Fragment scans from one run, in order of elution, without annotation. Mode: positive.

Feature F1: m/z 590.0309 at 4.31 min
343.1682:32 221.1422:25 199.1286:25 177.1152:65 146.0985:24 133.0891:100 124.0850:58 102.0723:36 89.0644:100 87.0493:25

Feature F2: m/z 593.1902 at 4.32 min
343.1685:45 177.1153:67 168.1089:28 155.1024:38 146.0959:26 133.0893:98 124.0846:49 102.0738:27 89.0652:100 80.0602:28

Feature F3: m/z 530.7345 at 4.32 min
188.1110:19 177.1164:32 166.0919:19 146.0972:27 144.0803:25 133.0898:100 124.0845:35 102.0726:26 89.0643:61 80.0600:27

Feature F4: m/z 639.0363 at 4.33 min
232.1314:23 188.1074:30 177.1147:59 168.1104:26 166.0947:29 146.0961:39 144.0804:27 133.0908:96 124.0849:23 89.0643:100

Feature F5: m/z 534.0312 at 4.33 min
221.1413:26 177.1136:79 155.1033:30 146.0991:66 133.0885:100 124.0849:58 102.0724:76 89.0648:98 87.0474:24 80.0606:23

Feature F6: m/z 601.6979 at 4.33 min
221.1422:26 199.1301:19 177.1142:59 168.1116:28 155.1014:28 146.0961:24 133.0901:99 124.0858:45 89.0656:100 80.0614:32

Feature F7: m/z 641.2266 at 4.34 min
210.1180:20 188.1019:17 177.1147:55 168.1102:19 155.1014:19 146.0985:29 133.0884:100 124.0862:53 102.0730:23 89.0645:92

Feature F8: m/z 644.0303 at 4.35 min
243.1540:24 221.1399:26 177.1145:63 155.1043:25 146.0972:28 133.0894:100 124.0834:29 102.0727:32 89.0644:61 80.0596:33

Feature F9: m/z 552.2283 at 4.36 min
530.2152:25 529.2117:100 511.2068:25 493.1917:21 431.2439:16 413.2358:36 395.2306:14 177.1151:25 133.0891:63 89.0644:34

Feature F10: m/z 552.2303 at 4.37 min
530.2144:18 529.2157:100 511.1992:23 493.1956:23 431.2518:19 414.2444:11 413.2355:44 395.2264:22 177.1164:14 89.0633:10

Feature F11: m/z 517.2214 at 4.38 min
517.2200:36 501.8509:8 437.2723:10 188.1114:8 177.1087:12 166.0965:11 160.9500:7 142.9412:100 124.0846:10 80.0611:11

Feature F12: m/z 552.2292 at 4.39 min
547.2327:14 530.2247:24 529.2153:100 512.2076:12 511.2039:28 494.2017:12 493.1904:19 431.2448:35 413.2357:53 395.2249:19

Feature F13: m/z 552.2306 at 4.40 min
547.2244:16 531.2139:11 530.2182:28 529.2127:100 512.2048:10 511.2022:16 431.2492:14 414.2425:9 413.2382:34 395.2253:10

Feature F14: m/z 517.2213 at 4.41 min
517.2157:42 499.3178:5 492.2141:6 419.2544:9 201.1657:5 142.9425:100 133.0899:8 124.0893:7 107.0888:5 101.0076:6

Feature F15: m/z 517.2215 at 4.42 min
517.2203:73 501.2611:7 437.2713:10 419.2494:12 357.2827:8 283.2254:8 221.1397:7 160.9523:8 143.9478:7 142.9417:100

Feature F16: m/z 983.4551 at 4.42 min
887.4886:27 886.4819:40 885.4865:100 529.2155:54 511.1975:35 493.1916:40 431.2466:13 413.2346:41 397.2656:23 357.2775:26

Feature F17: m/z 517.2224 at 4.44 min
517.2285:30 498.4583:6 461.3441:6 437.2657:11 419.2553:13 398.2761:7 357.2725:5 160.9503:8 142.9415:100 133.0924:7

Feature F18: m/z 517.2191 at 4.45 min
517.2218:73 502.5854:6 447.0672:6 420.2631:7 419.2477:6 275.7054:6 142.9418:100 133.0885:6 110.0642:6 89.0644:8

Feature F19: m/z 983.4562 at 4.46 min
886.4830:47 885.4845:100 529.2176:46 517.2202:23 511.2055:21 493.1931:31 414.2395:26 413.2430:40 397.2736:48 142.9422:28

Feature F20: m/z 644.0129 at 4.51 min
644.0157:100 641.5567:13 641.4957:12 641.0034:16 611.7407:11 388.7243:11 314.2151:21 293.2181:14 199.0958:13 161.0950:12

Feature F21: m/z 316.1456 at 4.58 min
303.1685:39 255.1509:10 240.0551:25 222.0447:12 216.0965:11 181.1083:11 180.1061:100 149.0623:29 124.0790:18 120.0859:12

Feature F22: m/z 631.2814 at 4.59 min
631.2762:100 452.1882:13 366.1448:11 365.1359:52 348.1380:14 347.1315:47 303.1727:14 240.0598:10 224.0634:10 206.0615:11

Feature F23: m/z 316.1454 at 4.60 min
304.1731:10 303.1698:34 258.0653:14 240.0547:34 224.0657:7 222.0408:12 181.1051:8 180.1049:100 178.0552:8 149.0644:17

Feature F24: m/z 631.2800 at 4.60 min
631.2814:100 508.2244:15 399.1208:10 377.1370:14 366.1445:12 365.1388:42 347.1297:39 329.1185:18 240.0549:18 236.0631:12

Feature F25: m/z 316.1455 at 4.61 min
316.1455:11 303.1695:29 258.0731:12 240.0566:11 232.0977:8 222.0465:21 204.0369:7 180.1049:100 176.0431:8 149.0623:19

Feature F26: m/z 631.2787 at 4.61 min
631.2781:100 509.2146:13 508.2132:17 506.2018:16 365.1420:48 359.1292:13 347.1281:39 329.1160:13 254.0703:14 240.0597:14

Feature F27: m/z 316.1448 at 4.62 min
303.1731:50 258.0643:9 253.0979:9 242.0711:16 196.0637:9 181.1057:17 180.1054:100 166.0909:10 149.0639:35 124.0772:14

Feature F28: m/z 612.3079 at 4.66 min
365.1395:15 347.1328:13 343.1610:9 325.1501:37 313.1535:100 304.1748:10 303.1730:25 202.0852:50 180.1049:37 146.0605:8

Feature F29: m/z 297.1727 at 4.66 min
271.1479:14 235.1333:24 180.1044:51 167.0921:12 166.0891:100 154.0786:61 131.0771:28 126.0953:31 125.0881:42 124.0777:14

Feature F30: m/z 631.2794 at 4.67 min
631.2795:100 508.2186:11 383.1211:9 365.1398:52 359.1282:18 347.1279:52 303.1729:14 240.0543:14 222.0494:10 180.0988:10

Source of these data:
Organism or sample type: Homo sapiens
MS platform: impact
Study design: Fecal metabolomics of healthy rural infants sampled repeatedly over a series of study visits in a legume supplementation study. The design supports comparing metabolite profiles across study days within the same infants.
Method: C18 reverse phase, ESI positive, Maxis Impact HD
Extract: ethanol-water (9:1)
Time: day 24
Material: feces
Clinical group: healthy
Dataset: Malawi Legume Study
Keywords: Stool, metabolomics
